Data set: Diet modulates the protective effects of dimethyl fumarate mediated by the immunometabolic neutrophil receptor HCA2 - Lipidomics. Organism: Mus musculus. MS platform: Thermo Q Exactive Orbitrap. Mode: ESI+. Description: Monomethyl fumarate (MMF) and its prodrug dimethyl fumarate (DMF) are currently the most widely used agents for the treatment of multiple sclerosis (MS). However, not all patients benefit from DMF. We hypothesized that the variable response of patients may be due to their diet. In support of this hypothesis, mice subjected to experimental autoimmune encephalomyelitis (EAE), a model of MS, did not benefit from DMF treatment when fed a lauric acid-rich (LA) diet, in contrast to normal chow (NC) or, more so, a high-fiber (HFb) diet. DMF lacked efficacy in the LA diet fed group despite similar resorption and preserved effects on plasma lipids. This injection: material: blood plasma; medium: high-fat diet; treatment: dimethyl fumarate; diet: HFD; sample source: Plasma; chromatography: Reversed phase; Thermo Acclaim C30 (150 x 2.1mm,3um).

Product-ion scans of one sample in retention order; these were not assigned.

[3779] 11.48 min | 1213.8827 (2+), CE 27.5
182.6241:34 243.1110:47 247.2507:41 261.4054:44 465.2399:57 489.2377:69 603.5359:288 625.5186:999 626.5238:281 649.5176:638 650.5203:136 674.9332:64 749.5129:632 750.5181:137 773.5173:321 774.5076:114 808.5850:819 809.5881:340 832.5854:285 833.5816:97

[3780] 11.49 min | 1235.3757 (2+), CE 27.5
214.1434:33 275.7113:32 284.4350:43 298.0186:31 307.6717:36 339.3039:34 446.3876:34 575.1613:38 603.5357:170 604.5410:47 625.5188:999 626.5238:229 628.5427:37 749.5116:581 750.5175:222 808.5850:888 809.5863:317 1995.7246:50

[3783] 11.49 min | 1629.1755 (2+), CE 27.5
276.6391:79 331.9442:83 434.0585:91 603.5380:163 604.5423:122 625.5174:789 626.5209:374 749.5121:711 750.5159:178 751.5187:144 808.5852:999 809.5870:541 902.6552:129 1105.5394:113 1352.4596:120 2178.4866:108

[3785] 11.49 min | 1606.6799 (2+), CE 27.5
306.0089:71 342.9841:83 603.5364:193 625.5163:910 626.5178:132 649.5228:254 749.5085:524 750.5215:244 773.5145:140 808.5858:999 809.5915:310 832.5948:324 917.1370:99 917.9653:95 958.7547:91 988.7886:94 1627.5063:117

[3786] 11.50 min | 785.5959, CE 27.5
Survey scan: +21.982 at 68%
86.0967:46 91.9532:45 184.0740:999 185.0772:32 556.8582:20

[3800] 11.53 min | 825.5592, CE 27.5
86.0967:45 162.9563:32 184.0741:999 185.0775:113

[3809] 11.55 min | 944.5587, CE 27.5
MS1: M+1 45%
66.8981:54 86.0967:335 91.9511:279 146.9823:999 453.7480:69 603.5337:258 625.5175:896 646.7008:65 749.5130:493 808.5812:364 828.7351:82 925.5744:63

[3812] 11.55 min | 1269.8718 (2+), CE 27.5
175.2698:107 183.5886:96 245.3122:94 378.0268:116 507.1883:116 576.6829:126 603.5363:176 625.5237:703 626.5209:214 749.5132:609 808.5842:999 809.5891:288

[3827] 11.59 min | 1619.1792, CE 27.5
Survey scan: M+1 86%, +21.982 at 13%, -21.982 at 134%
144.4285:97 146.9821:999 164.1921:86 176.1747:86 184.0739:378 225.9246:109 558.3712:125 625.5232:850 626.5245:335 649.5160:558 650.5253:507 749.5145:475 750.5153:374 773.5195:181 774.5146:230 808.5861:392 809.5894:266 832.5781:233 1168.1104:147

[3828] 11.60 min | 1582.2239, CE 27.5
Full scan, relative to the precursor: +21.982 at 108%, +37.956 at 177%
125.0002:31 142.2302:21 146.9820:87 184.0739:999 185.0774:93 335.3523:34 386.9618:35 450.4508:37 452.3389:33 481.5406:35 625.5213:79 626.5290:42 644.5695:49 1070.9653:42

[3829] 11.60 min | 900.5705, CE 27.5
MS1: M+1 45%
66.9385:53 86.0968:351 91.9477:105 91.9537:169 146.9823:462 174.2259:57 182.7916:59 341.3059:106 627.5391:74 649.5184:999 773.5147:278 779.3572:76 807.1489:64 832.5787:204 890.8199:66

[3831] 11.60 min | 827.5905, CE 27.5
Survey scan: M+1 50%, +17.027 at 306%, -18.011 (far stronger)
86.0966:56 91.9528:133 125.0003:39 184.0741:999 184.9019:29 185.0774:314 186.0786:210 190.0485:32 199.0175:27 223.1265:36 241.0681:37 790.5626:38

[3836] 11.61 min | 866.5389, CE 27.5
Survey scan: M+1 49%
86.0969:235 91.9484:312 91.9543:280 146.9821:630 184.0739:999 185.0781:176 186.0793:163 603.5445:138 625.5154:503 728.2279:133 749.5076:144 808.5834:221

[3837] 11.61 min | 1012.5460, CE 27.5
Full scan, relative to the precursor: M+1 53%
91.9526:999 146.9826:624 156.0115:177 204.8856:195 222.2546:233 272.9786:172 296.7646:185 394.9691:220 509.1595:216 625.5156:532 749.5028:345 808.5831:448

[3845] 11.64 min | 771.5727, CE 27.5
86.0967:43 91.9487:25 91.9544:23 146.9824:67 184.0741:999 185.0778:73 630.5541:54

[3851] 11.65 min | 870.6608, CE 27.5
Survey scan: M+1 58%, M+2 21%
86.0968:66 91.9500:87 104.8786:22 146.9818:56 172.1134:23 184.0740:999 687.5335:65 715.2350:31 799.6284:30

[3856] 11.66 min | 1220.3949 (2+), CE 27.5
211.2262:739 277.9605:682 360.7285:759 428.1303:809 464.6497:982 543.8220:884 890.4929:999

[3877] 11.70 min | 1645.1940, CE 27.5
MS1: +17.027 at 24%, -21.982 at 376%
125.6296:32 146.9824:648 184.0738:349 185.0770:55 190.7031:45 198.0889:137 234.0750:50 256.0840:55 284.4540:54 403.2573:56 461.9998:58 603.5396:147 604.5347:74 625.5164:515 626.5192:264 651.5356:71 652.5410:60 653.5546:83 654.5706:62 675.5349:999 676.5353:562 749.5134:243 750.5147:134 799.5301:303 800.5333:195 808.5884:220 809.5887:124 858.6011:185 859.6115:163 1607.0460:84

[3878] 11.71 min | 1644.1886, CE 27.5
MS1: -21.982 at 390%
113.0877:27 115.2437:30 146.9824:429 174.1382:35 184.0741:299 192.5495:46 198.0892:77 260.2791:46 267.4080:46 286.9790:50 292.1614:46 603.5432:136 625.5204:541 629.2874:55 649.5229:66 651.5365:91 653.5659:72 675.5351:999 749.5110:256 774.3608:61 775.5228:67 799.5290:408 808.5801:233 858.6038:214 1146.3866:69

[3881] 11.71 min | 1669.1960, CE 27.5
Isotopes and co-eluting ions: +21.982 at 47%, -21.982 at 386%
134.7468:40 138.5370:39 139.1562:39 142.5705:54 146.9821:372 178.6737:47 184.0733:123 195.3980:57 198.0898:67 422.9450:64 460.7234:76 526.2329:75 536.4293:72 613.4274:87 625.5215:80 649.5179:228 650.5249:92 651.5350:111 653.5518:152 675.5353:999 676.5418:285 799.5257:325 800.5361:110 832.5822:88 833.5818:84 858.6096:155 1402.7491:107

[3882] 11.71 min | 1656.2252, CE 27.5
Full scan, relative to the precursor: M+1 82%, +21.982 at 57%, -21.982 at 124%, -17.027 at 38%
124.6204:40 138.9296:42 146.9817:122 153.3949:37 184.0739:999 198.0891:47 457.0081:50 464.2126:56 651.5402:76 675.5375:241 676.5420:91

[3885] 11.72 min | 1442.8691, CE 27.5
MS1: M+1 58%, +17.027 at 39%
126.0556:286 138.0557:260 144.0656:118 186.0776:526 204.0871:999 250.2534:357 284.9056:116 290.0896:178 440.3965:112 518.3355:134 590.5811:175 785.7902:118 1207.9188:141 1326.9973:135

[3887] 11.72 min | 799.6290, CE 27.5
60.0812:21 86.0969:40 91.9486:56 120.9668:20 125.0004:23 146.9822:76 184.0740:999 185.0774:291 186.0784:139 410.1881:23 675.5295:45 684.4636:23

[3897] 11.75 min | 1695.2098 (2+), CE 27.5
515.2543:29 653.5532:114 654.5531:44 675.5345:999 676.5377:445 799.5270:630 800.5302:288 858.6009:547 859.6043:306

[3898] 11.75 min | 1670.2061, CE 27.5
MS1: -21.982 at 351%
146.9822:372 184.0742:56 198.0894:58 469.2712:29 515.2557:30 625.5203:34 629.5535:123 650.5292:21 651.5342:581 652.5393:23 653.5499:87 675.5345:999 676.5365:108 775.5266:233 799.5276:410 800.5149:52 834.6017:210 858.6013:247 859.6049:28

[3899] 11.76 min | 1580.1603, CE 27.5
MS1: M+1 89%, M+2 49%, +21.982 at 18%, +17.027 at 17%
125.0002:37 184.0740:999 836.6229:43

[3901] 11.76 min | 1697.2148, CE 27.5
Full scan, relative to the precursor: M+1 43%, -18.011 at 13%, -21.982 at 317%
146.9822:318 147.9857:25 184.0741:79 198.0901:66 263.8125:23 269.2357:22 515.2607:31 516.2568:30 587.6121:30 651.5330:50 653.5565:85 654.5612:104 655.5667:45 675.5355:709 676.5386:999 677.5406:482 678.5533:77 799.5279:228 800.5327:267 801.5365:177 802.5441:56 858.6129:85 859.6096:228 860.5989:138 861.6315:44 868.4727:32 1180.9354:35 1415.9260:38 1543.2190:40 1631.7092:35

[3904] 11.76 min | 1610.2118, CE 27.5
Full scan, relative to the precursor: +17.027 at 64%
124.9999:26 184.0739:999 185.0769:60 652.5415:30 675.5400:32 774.6082:23

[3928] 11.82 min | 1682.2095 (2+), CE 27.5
425.1599:22 629.5579:34 630.5491:21 651.5351:244 652.5405:84 653.5481:92 654.5605:38 675.5346:999 676.5388:393 677.5431:44 775.5303:132 776.5353:38 799.5267:515 800.5302:178 801.5375:30 834.6033:188 835.6044:84 858.6016:495 859.6046:244 860.6149:28 1017.1705:23 1113.3903:23 2891.1680:37

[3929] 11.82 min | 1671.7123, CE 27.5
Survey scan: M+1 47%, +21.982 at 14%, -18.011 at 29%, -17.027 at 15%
124.9996:28 146.9823:369 184.0740:999 198.0899:78 491.2561:27 515.2573:23 629.5526:79 630.5546:56 651.5351:351 652.5383:274 653.5491:100 654.5592:44 675.5343:576 676.5384:404 677.5413:46 775.5283:152 776.5298:124 799.5290:219 800.5305:167 801.5421:22 834.6011:136 835.6061:126 836.6201:67 858.6005:108 859.6064:116

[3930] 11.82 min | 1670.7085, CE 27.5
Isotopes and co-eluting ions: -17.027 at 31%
146.9823:443 184.0737:60 198.0898:68 469.2716:22 491.2544:25 515.2556:27 629.5542:134 651.5350:674 652.5378:84 653.5540:106 654.5607:26 675.5346:999 676.5381:152 775.5284:300 776.5343:37 799.5273:377 800.5303:85 834.6015:231 835.6096:39 858.6006:218 859.6047:36

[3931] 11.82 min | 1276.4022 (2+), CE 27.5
198.0897:29 515.2566:37 653.5499:106 675.5350:999 676.5396:277 715.6590:21 799.5265:498 800.5336:165 858.5999:367 859.6021:141 1083.2808:21 1150.3340:23 1837.9464:22

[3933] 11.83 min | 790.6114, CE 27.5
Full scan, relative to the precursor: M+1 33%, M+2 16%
86.0967:31 184.0740:999 185.0778:41 186.0780:30

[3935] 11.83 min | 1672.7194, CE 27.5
125.0003:30 146.9823:35 184.0740:999 198.0896:27 651.5321:25 652.5377:26 675.5345:35 676.5377:44 836.6175:52

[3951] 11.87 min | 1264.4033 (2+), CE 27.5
198.0894:24 629.5554:48 630.5621:22 651.5342:389 652.5370:105 653.5475:102 654.5615:28 675.5345:999 675.6511:36 676.5367:240 677.5547:26 775.5294:175 776.5349:50 799.5256:457 800.5316:135 801.5444:21 834.5989:192 835.6097:54 858.5996:380 859.6004:147 1128.8383:22 1133.4248:20 1430.4843:25

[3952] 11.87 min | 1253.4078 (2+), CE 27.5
172.7947:30 179.2759:32 184.0740:249 198.0884:46 209.9181:36 230.7480:43 272.4359:44 389.0637:45 491.2629:52 629.5561:171 630.5573:116 651.5349:999 652.5359:525 653.5455:125 654.5563:85 659.9747:57 675.5352:664 676.5392:518 677.5468:146 775.5272:537 776.5329:405 777.5378:94 799.5315:345 800.5308:260 801.5292:86 834.6018:571 835.6082:421 836.6196:115 858.6032:298 859.6138:194 860.6122:100

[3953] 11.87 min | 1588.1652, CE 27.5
125.0005:41 146.9823:23 184.0740:999 185.0779:25 283.2639:20 451.9515:20 613.8126:24 812.6257:23

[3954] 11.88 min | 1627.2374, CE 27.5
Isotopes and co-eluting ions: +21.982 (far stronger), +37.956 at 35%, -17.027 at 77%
146.9817:64 184.0739:999 185.0771:136 186.0777:45 198.0908:24 211.2181:25 215.3921:25 217.0260:23 303.0047:28 473.6315:30 506.7352:30 506.8055:40 520.2905:34 675.5368:68 676.5378:37 850.0068:41 1247.7797:41

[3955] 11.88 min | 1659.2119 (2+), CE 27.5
239.6457:67 259.3037:81 370.5939:77 386.9582:79 431.9901:83 625.5192:100 629.5559:158 633.4747:95 651.5339:999 652.5422:287 675.5342:856 676.5359:513 677.5486:116 775.5309:569 776.5346:223 799.5303:682 800.5309:386 834.6009:606 835.6034:356 836.6236:150 858.5991:617 859.6073:337 2837.7073:128

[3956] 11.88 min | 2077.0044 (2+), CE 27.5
387.7701:107 503.2723:122 651.5316:577 652.5419:309 653.5500:127 675.5339:999 676.5379:453 677.5315:134 775.5320:400 776.5396:206 799.5201:634 800.5316:355 801.5351:164 834.5980:667 835.6124:333 858.6008:798 859.6078:386 896.4124:136 2793.4285:154 2822.9597:146
